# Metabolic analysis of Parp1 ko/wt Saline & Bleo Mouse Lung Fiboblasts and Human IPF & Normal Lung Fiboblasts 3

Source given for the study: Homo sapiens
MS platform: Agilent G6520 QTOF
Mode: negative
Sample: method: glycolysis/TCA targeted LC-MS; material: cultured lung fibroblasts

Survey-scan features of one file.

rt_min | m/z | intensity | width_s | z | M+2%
34.34 | 427.004 | 8.5e2 | 7 | - | -
34.34 | 195.030 | 7.4e2 | 18 | - | -
34.34 | 257.235 | 6.9e2 | 16 | - | -
34.34 | 347.011 | 6.6e2 | 27 | - | -
34.34 | 297.241 | 5.8e2 | 8 | - | -
34.36 | 593.980 | 1.2e3 | 11 | - | -
34.36 | 325.017 | 7.6e2 | 41 | - | -
34.36 | 1072.050 | 5.9e2 | 7 | - | -
34.37 | 116.971 | 1.1e3 | 109 | - | -
34.37 | 183.004 | 7.5e2 | 16 | - | -
34.39 | 223.018 | 9.4e2 | 35 | - | -
34.39 | 417.076 | 7.2e2 | 18 | - | -
34.39 | 171.101 | 7.1e2 | 37 | - | -
34.44 | 269.243 | 8.1e2 | 10 | - | -
34.47 | 193.053 | 1.6e3 | 50 | - | -
34.47 | 174.991 | 8.2e2 | 33 | - | -
34.47 | 177.036 | 6.5e2 | 8 | - | -
34.47 | 187.095 | 5.9e2 | 10 | - | -
34.49 | 248.042 | 1.5e3 | 45 | - | -
34.49 | 121.032 | 9.4e2 | 22 | - | -
34.51 | 423.089 | 6.1e2 | 27 | - | -
34.54 | 715.980 | 8.4e2 | 14 | - | -
34.54 | 271.156 | 7.9e2 | 37 | - | -
34.56 | 312.911 | 9.4e2 | 7 | - | -
34.57 | 288.906 | 6.7e2 | 18 | - | -
34.57 | 332.917 | 5.8e2 | 15 | - | -
34.57 | 365.028 | 5.8e2 | 19 | - | -
34.59 | 299.002 | 9.3e2 | 19 | - | -
34.62 | 177.037 | 7.6e2 | 10 | - | -
34.62 | 176.986 | 6.8e2 | 9 | - | -
34.64 | 417.068 | 9.2e2 | 15 | - | -
34.64 | 209.067 | 6.5e2 | 21 | - | -
34.64 | 223.019 | 6.1e2 | 14 | - | -
34.66 | 330.918 | 1.2e3 | 49 | - | -
34.67 | 884.013 | 6.3e2 | 10 | - | -
34.67 | 311.165 | 5.9e2 | 4 | - | -
34.72 | 258.920 | 1.8e3 | 53 | - | -
34.72 | 248.041 | 1.4e3 | 10 | - | -
34.72 | 311.169 | 7.3e2 | 13 | - | -
34.72 | 332.913 | 6.5e2 | 11 | - | -
34.77 | 177.042 | 6.9e2 | 11 | - | -
34.82 | 174.989 | 7.8e2 | 4 | - | -
34.82 | 250.038 | 6.3e2 | 11 | - | -
34.84 | 248.045 | 1.0e3 | 9 | - | -
34.84 | 223.023 | 6.5e2 | 10 | - | -
34.90 | 176.985 | 1.0e3 | 11 | - | -
34.90 | 195.034 | 6.2e2 | 13 | - | -
34.92 | 330.919 | 9.3e2 | 9 | - | -
